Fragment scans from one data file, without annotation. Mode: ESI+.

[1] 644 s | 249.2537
**MAJOR (30-100%)** 118.123 132.138

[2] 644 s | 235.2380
**MAJOR (30-100%)** 118.123

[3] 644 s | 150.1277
**MAJOR (30-100%)** 150.128
**MINOR (0-5%)** 68.670 81.474 103.556 109.575 122.096

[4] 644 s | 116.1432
**MAJOR (30-100%)** 116.143
**MODERATE (5-30%)** 74.096

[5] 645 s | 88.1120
**MAJOR (30-100%)** 88.112

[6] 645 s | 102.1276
**MAJOR (30-100%)** 102.128
**MODERATE (5-30%)** 60.081
**MINOR (0-5%)** 57.070

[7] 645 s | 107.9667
**MAJOR (30-100%)** 80.050 107.967
**MODERATE (5-30%)** 59.979 67.139 77.534

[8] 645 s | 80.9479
**MAJOR (30-100%)** 80.948
**MODERATE (5-30%)** 79.054
**MINOR (0-5%)** 53.039 74.051

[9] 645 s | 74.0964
**MAJOR (30-100%)** 74.096

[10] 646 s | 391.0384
**MAJOR (30-100%)** 142.939 164.921 227.033
**MODERATE (5-30%)** 104.992 246.924 309.036
**MINOR (0-5%)** 348.162

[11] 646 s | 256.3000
**MAJOR (30-100%)** 256.300
**MINOR (0-5%)** 60.081 140.105

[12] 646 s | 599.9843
**MAJOR (30-100%)** 104.992 186.995 268.999
**MODERATE (5-30%)** 64.978 107.967 164.921 188.969 189.970 271.974 313.275 353.977 459.249 507.478 518.323 577.669
**MINOR (0-5%)** 126.007 488.911

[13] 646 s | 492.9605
**MAJOR (30-100%)** 82.945 104.992 186.995 246.951 268.999
**MODERATE (5-30%)** 64.977 80.948 164.948 188.969 228.984 244.954 328.926 329.243
**MINOR (0-5%)** 85.896 134.114 363.284 434.821 458.185 462.957

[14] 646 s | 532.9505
**MAJOR (30-100%)** 64.977 228.984
**MODERATE (5-30%)** 104.992 164.921 186.995 204.939 368.946
**MINOR (0-5%)** 138.986 145.091 157.063 161.830 244.955 246.925 268.998 425.095

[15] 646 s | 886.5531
**MAJOR (30-100%)** 86.096 146.982 621.484 745.476 804.550
**MODERATE (5-30%)** 313.274 599.502
**MINOR (0-5%)** 57.070 69.054 81.070 95.085 622.488 805.552

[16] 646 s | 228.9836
**MAJOR (30-100%)** 64.977

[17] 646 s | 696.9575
**MAJOR (30-100%)** 64.977 228.983 514.459 638.451
**MODERATE (5-30%)** 86.096 104.992 146.981 186.995 244.955 268.998 368.945 392.989 450.948
**MINOR (0-5%)** 204.940 310.986 474.994

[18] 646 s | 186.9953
**MAJOR (30-100%)** 104.992
**MINOR (0-5%)** 145.097

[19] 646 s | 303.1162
**MAJOR (30-100%)** 303.117
**MINOR (0-5%)** 62.010 75.947 92.940 116.053 242.290 260.111 263.213 286.872

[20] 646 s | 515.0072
**MAJOR (30-100%)** 104.992 186.995 268.999

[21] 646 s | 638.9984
**MAJOR (30-100%)** 64.977 228.984 392.990
**MODERATE (5-30%)** 474.993
**MINOR (0-5%)** 104.992 186.995 268.999

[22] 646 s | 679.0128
**MAJOR (30-100%)** 186.996 268.999
**MODERATE (5-30%)** 104.992 351.001 433.004
**MINOR (0-5%)** 515.006

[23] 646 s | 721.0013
**MAJOR (30-100%)** 64.977 228.984 392.990
**MODERATE (5-30%)** 474.992
**MINOR (0-5%)** 104.992 186.995 268.998 556.996

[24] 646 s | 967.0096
**MAJOR (30-100%)** 228.984 392.989
**MODERATE (5-30%)** 64.977 186.995 268.998 474.992 556.995 638.999

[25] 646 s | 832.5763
**MAJOR (30-100%)** 86.096 146.982 184.073 649.507 832.571
**MODERATE (5-30%)** 54.894 76.961 78.017 80.110 80.886 143.823 147.986 148.986 227.766 238.157 382.293 627.526 648.503 773.499 815.829

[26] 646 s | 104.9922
**MAJOR (30-100%)** 104.992
**MODERATE (5-30%)** 61.256
**MINOR (0-5%)** 58.181 74.218 82.348 91.163

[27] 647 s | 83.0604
**MAJOR (30-100%)** 83.060
**MINOR (0-5%)** 55.054

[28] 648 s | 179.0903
**MAJOR (30-100%)** 179.090
**MINOR (0-5%)** 51.978 87.019 98.975 107.119 115.012 133.022 138.027

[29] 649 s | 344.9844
**MAJOR (30-100%)** 104.992 262.982
**MODERATE (5-30%)** 344.985
**MINOR (0-5%)** 180.978

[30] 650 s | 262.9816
**MAJOR (30-100%)** 104.992
**MODERATE (5-30%)** 262.982

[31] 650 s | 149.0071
**MAJOR (30-100%)** 75.026 88.937 97.991 116.027 128.046 129.963 130.984 137.051
**MODERATE (5-30%)** 56.965 79.018 106.018 116.986 126.044 139.018

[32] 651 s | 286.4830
**MAJOR (30-100%)** 98.975 229.943 232.965 234.961 241.943 250.949 253.944 256.965 262.949 271.954 274.976
**MODERATE (5-30%)** 65.047 116.987 192.906 202.927 211.933 214.955 216.949 220.938 232.937 242.940 250.933 251.063 251.946 262.991 263.965 268.264 272.953 277.252 280.960 283.879

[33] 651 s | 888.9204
**MAJOR (30-100%)** 256.964 414.953 572.942 730.930
**MODERATE (5-30%)** 274.975 432.964 488.920
**MINOR (0-5%)** 646.911 846.908 888.923

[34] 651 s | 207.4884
**MAJOR (30-100%)** 98.975 106.965 115.964 124.976 164.916 170.844 185.033 204.100

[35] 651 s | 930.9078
**MAJOR (30-100%)** 374.939 532.927 690.917
**MODERATE (5-30%)** 392.950 848.907
**MINOR (0-5%)** 772.929

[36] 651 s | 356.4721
**MAJOR (30-100%)** 256.965 274.975
**MODERATE (5-30%)** 98.975 180.979 216.950 234.960 292.986 293.946 297.991 334.924 338.967 352.935
**MINOR (0-5%)** 116.986 198.990 252.971 317.022

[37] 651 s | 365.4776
**MAJOR (30-100%)** 256.965 274.976 332.937 341.942
**MODERATE (5-30%)** 98.976 106.126 116.986 185.042 216.949 243.187 260.917 269.922 273.091 278.926 279.925 281.922 287.932 290.928 292.986 297.992 299.932 300.930 304.149 308.938 311.932 312.929 314.928 320.937 321.934 323.931 329.941 330.940 333.938
**MINOR (0-5%)** 62.931 204.866 337.004

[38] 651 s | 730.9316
**MAJOR (30-100%)** 256.965 274.975 414.953 572.942
**MODERATE (5-30%)** 292.986 297.991 432.964 488.921
**MINOR (0-5%)** 317.022 446.911 455.980 730.931

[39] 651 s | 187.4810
**MAJOR (30-100%)** 104.992 146.918 164.929
**MODERATE (5-30%)** 98.975 104.908 116.986 145.097 164.965 182.939 182.976
**MINOR (0-5%)** 60.081 145.921

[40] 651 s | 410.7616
**MAJOR (30-100%)** 343.194
**MODERATE (5-30%)** 86.096 319.194 344.198
**MINOR (0-5%)** 163.016 384.222
